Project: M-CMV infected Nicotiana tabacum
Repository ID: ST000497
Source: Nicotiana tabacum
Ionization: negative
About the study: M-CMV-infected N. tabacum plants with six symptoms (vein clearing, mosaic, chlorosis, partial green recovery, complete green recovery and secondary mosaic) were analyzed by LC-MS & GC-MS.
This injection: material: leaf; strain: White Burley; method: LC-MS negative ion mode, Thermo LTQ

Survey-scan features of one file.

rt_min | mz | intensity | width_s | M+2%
5.23 | 498.4 | 8.9e2 | 6 | -
5.23 | 391.5 | 2.1e3 | 4 | -
5.23 | 899.0 | 1.7e3 | 2 | -
5.23 | 667.3 | 1.5e3 | 6 | -
5.23 | 683.6 | 1.3e3 | 7 | -
5.23 | 240.2 | 1.1e3 | 4 | -
5.23 | 462.4 | 9.4e2 | 3 | -
5.24 | 392.8 | 3.8e3 | 4 | -
5.24 | 643.2 | 2.8e3 | 2 | -
5.24 | 537.1 | 2.4e3 | 4 | -
5.24 | 211.2 | 2.1e3 | 8 | -
5.24 | 713.8 | 2.0e3 | 5 | -
5.24 | 685.3 | 1.4e3 | 3 | -
5.24 | 726.8 | 1.3e3 | 2 | -
5.24 | 402.3 | 1.3e3 | 3 | -
5.24 | 204.4 | 1.0e3 | 3 | -
5.24 | 781.5 | 9.2e2 | 4 | -
5.25 | 551.2 | 3.7e3 | 3 | -
5.25 | 704.4 | 1.9e3 | 2 | -
5.25 | 860.7 | 1.6e3 | 11 | -
5.25 | 220.2 | 1.1e3 | 17 | -
5.25 | 217.2 | 9.0e2 | 5 | -
5.26 | 354.4 | 2.1e3 | 8 | -
5.26 | 839.3 | 1.6e3 | 7 | -
5.26 | 670.9 | 1.4e3 | 4 | -
5.26 | 413.6 | 1.0e3 | 2 | -
5.26 | 421.0 | 9.3e2 | 8 | -
5.26 | 675.4 | 2.4e3 | 5 | -
5.26 | 529.4 | 1.8e3 | 3 | -
5.26 | 651.6 | 1.1e3 | 7 | -
5.26 | 376.2 | 7.0e2 | 4 | -
5.27 | 359.4 | 3.5e3 | 5 | -
5.27 | 675.0 | 3.1e3 | 3 | -
5.27 | 891.5 | 2.1e3 | 7 | -
5.27 | 837.3 | 1.8e3 | 7 | -
5.27 | 444.8 | 1.5e3 | 5 | -
5.27 | 807.5 | 1.1e3 | 5 | -
5.27 | 862.5 | 1.0e3 | 3 | -
5.27 | 272.3 | 8.3e2 | 4 | -
5.28 | 707.5 | 1.6e3 | 6 | -
5.28 | 338.3 | 1.4e3 | 7 | -
5.28 | 372.2 | 1.4e3 | 5 | -
5.28 | 733.1 | 1.4e3 | 3 | -
5.28 | 463.3 | 1.1e3 | 4 | -
5.28 | 839.6 | 1.0e3 | 4 | -
5.28 | 224.3 | 9.6e2 | 7 | -
5.28 | 710.6 | 8.7e2 | 4 | -
5.28 | 714.7 | 7.6e2 | 3 | -
5.28 | 553.5 | 6.9e2 | 5 | -
5.29 | 920.4 | 2.4e3 | 7 | -
5.29 | 898.6 | 2.3e3 | 6 | -
5.29 | 787.7 | 2.0e3 | 9 | -
5.29 | 274.2 | 1.9e3 | 2 | -
5.29 | 438.9 | 1.3e3 | 4 | -
5.29 | 519.5 | 1.3e3 | 3 | -
5.29 | 437.4 | 1.2e3 | 4 | -
5.29 | 453.3 | 1.1e3 | 7 | -
5.29 | 725.9 | 9.1e2 | 2 | -
5.29 | 534.4 | 8.9e2 | 3 | -
5.29 | 892.1 | 8.6e2 | 3 | -
5.29 | 858.6 | 7.2e2 | 3 | -
5.29 | 233.2 | 5.4e3 | 2 | -
5.29 | 799.6 | 2.1e3 | 5 | -
5.29 | 872.6 | 1.7e3 | 4 | -
5.29 | 443.3 | 1.5e3 | 2 | -
5.29 | 412.4 | 1.1e3 | 2 | -
5.29 | 410.4 | 1.1e3 | 7 | -
5.29 | 609.4 | 9.8e2 | 4 | -
5.30 | 358.3 | 4.8e3 | 3 | -
5.30 | 742.7 | 1.8e3 | 4 | -
5.30 | 966.9 | 1.7e3 | 6 | -
5.30 | 850.6 | 1.7e3 | 9 | -
5.30 | 244.1 | 1.5e3 | 12 | -
5.30 | 432.4 | 1.4e3 | 9 | -
5.30 | 652.6 | 1.2e3 | 4 | -
5.30 | 86.2 | 1.2e3 | 9 | -
5.30 | 458.4 | 1.1e3 | 4 | -
5.30 | 705.3 | 1.1e3 | 3 | -
5.30 | 563.5 | 7.7e2 | 2 | -
5.31 | 354.7 | 5.3e3 | 3 | -
5.31 | 393.0 | 5.1e3 | 7 | -
5.31 | 657.1 | 4.5e3 | 1 | -
5.31 | 349.2 | 3.7e3 | 3 | -
5.31 | 681.1 | 3.2e3 | 2 | -
5.31 | 599.2 | 2.9e3 | 6 | -
5.31 | 351.5 | 2.5e3 | 3 | -
5.31 | 513.3 | 2.2e3 | 4 | -
5.31 | 418.8 | 2.1e3 | 3 | -
5.31 | 622.8 | 2.0e3 | 2 | -
5.31 | 707.8 | 1.6e3 | 3 | -
5.31 | 628.6 | 1.4e3 | 9 | -
5.31 | 655.5 | 1.4e3 | 3 | -
5.31 | 734.6 | 1.4e3 | 3 | -
5.31 | 374.4 | 1.3e3 | 4 | -
5.31 | 507.5 | 1.2e3 | 7 | -
5.32 | 406.9 | 4.3e3 | 4 | -
5.32 | 698.1 | 4.0e3 | 2 | -
5.32 | 573.4 | 3.5e3 | 7 | -
5.32 | 671.4 | 3.4e3 | 2 | -
5.32 | 282.4 | 2.9e3 | 6 | -
5.32 | 583.7 | 2.7e3 | 2 | -
5.32 | 328.5 | 2.3e3 | 3 | -
5.32 | 674.6 | 2.0e3 | 4 | -
5.32 | 732.8 | 1.3e3 | 3 | -
5.32 | 668.4 | 1.2e3 | 3 | -
5.32 | 837.0 | 1.2e3 | 5 | -
5.32 | 800.7 | 8.9e2 | 5 | -
5.32 | 807.2 | 8.3e2 | 3 | -
5.32 | 471.5 | 7.9e2 | 4 | -
5.32 | 808.6 | 7.7e2 | 6 | -
5.32 | 537.6 | 7.6e2 | 3 | -
5.32 | 225.3 | 5.1e3 | 2 | -
5.32 | 398.5 | 4.7e3 | 4 | -
5.32 | 695.6 | 2.9e3 | 11 | -
5.32 | 237.4 | 2.4e3 | 3 | -
5.32 | 806.5 | 2.4e3 | 9 | -
5.32 | 383.0 | 2.4e3 | 5 | -
5.32 | 142.1 | 1.4e3 | 13 | -
5.32 | 735.8 | 1.1e3 | 3 | -
5.32 | 851.4 | 9.5e2 | 4 | -
5.32 | 890.4 | 9.1e2 | 2 | -
5.33 | 820.7 | 4.7e3 | 3 | -
5.33 | 849.6 | 3.6e3 | 6 | -
5.33 | 207.2 | 2.2e3 | 10 | -
5.33 | 326.3 | 1.9e3 | 4 | -
5.34 | 373.4 | 4.7e3 | 6 | -
5.34 | 392.3 | 3.3e3 | 4 | -
5.34 | 456.5 | 2.8e3 | 4 | -
5.34 | 736.7 | 2.8e3 | 1 | -
5.34 | 774.8 | 2.7e3 | 4 | -
5.34 | 617.2 | 2.2e3 | 2 | -
5.34 | 424.8 | 1.5e3 | 3 | -
5.34 | 510.7 | 1.4e3 | 3 | -
5.34 | 751.3 | 1.4e3 | 6 | -
5.34 | 813.8 | 1.4e3 | 3 | -
5.34 | 336.3 | 1.2e3 | 2 | -
5.34 | 606.7 | 1.1e3 | 4 | -
5.34 | 631.3 | 7.8e2 | 4 | -
5.34 | 805.4 | 5.0e3 | 9 | -
5.34 | 305.3 | 3.5e3 | 2 | -
5.34 | 597.6 | 3.5e3 | 3 | -
5.34 | 485.5 | 2.4e3 | 4 | -
5.34 | 574.5 | 2.1e3 | 4 | -
5.34 | 625.2 | 1.5e3 | 4 | -
5.34 | 797.4 | 1.3e3 | 12 | -
5.35 | 352.9 | 4.9e3 | 4 | -
5.35 | 847.3 | 4.6e3 | 5 | -
5.35 | 113.0 | 4.0e3 | 95 | -
5.35 | 292.5 | 3.2e3 | 7 | -
5.35 | 668.8 | 3.0e3 | 2 | -
5.35 | 384.7 | 2.4e3 | 6 | -
5.35 | 745.4 | 2.1e3 | 3 | -
5.35 | 809.7 | 1.4e3 | 4 | -
5.35 | 876.4 | 1.4e3 | 7 | -
5.35 | 696.6 | 1.4e3 | 6 | -
5.35 | 771.2 | 1.3e3 | 3 | -
5.35 | 467.4 | 1.0e3 | 4 | -
5.35 | 811.9 | 9.8e2 | 2 | -
5.35 | 176.2 | 7.8e2 | 6 | -
5.36 | 577.5 | 4.3e3 | 3 | -
5.36 | 861.3 | 4.0e3 | 9 | -
5.36 | 896.6 | 1.5e3 | 3 | -
5.36 | 489.6 | 1.3e3 | 5 | -
5.36 | 402.3 | 1.3e3 | 3 | -
5.36 | 607.7 | 1.3e3 | 7 | -
5.36 | 418.4 | 8.5e2 | 4 | -
5.37 | 757.8 | 2.6e3 | 2 | -
5.37 | 835.7 | 2.5e3 | 5 | -
5.37 | 370.7 | 1.9e3 | 9 | -
5.37 | 655.6 | 1.4e3 | 3 | -
5.37 | 807.5 | 1.2e3 | 3 | -
5.37 | 709.6 | 4.4e3 | 8 | -
5.37 | 757.4 | 3.4e3 | 3 | -
5.37 | 401.5 | 2.7e3 | 5 | -
5.37 | 429.4 | 2.0e3 | 3 | -
5.37 | 98.1 | 1.9e3 | 8 | -
5.37 | 960.5 | 1.2e3 | 6 | -
5.38 | 457.3 | 5.2e3 | 4 | -
5.38 | 413.2 | 3.7e3 | 7 | -
5.38 | 847.0 | 3.7e3 | 5 | -
5.38 | 629.4 | 2.5e3 | 4 | -
5.38 | 697.3 | 2.1e3 | 5 | -
5.38 | 512.4 | 2.1e3 | 3 | -
5.38 | 455.7 | 2.0e3 | 3 | -
5.38 | 513.5 | 1.9e3 | 9 | -
5.38 | 737.5 | 1.8e3 | 3 | -
5.38 | 943.3 | 1.6e3 | 6 | -
5.38 | 693.6 | 1.5e3 | 6 | -
5.38 | 986.5 | 9.7e2 | 4 | -
5.38 | 692.7 | 9.1e2 | 3 | -
5.39 | 421.4 | 5.5e3 | 2 | -
5.39 | 710.6 | 3.5e3 | 7 | -
5.39 | 803.4 | 2.4e3 | 3 | -
5.39 | 275.2 | 1.9e3 | 6 | -
5.39 | 724.7 | 1.6e3 | 5 | -
5.39 | 848.7 | 1.5e3 | 3 | -
5.39 | 513.0 | 1.4e3 | 3 | -
5.39 | 892.6 | 1.2e3 | 4 | -
5.39 | 945.8 | 1.1e3 | 2 | -
5.40 | 667.5 | 5.3e3 | 5 | -
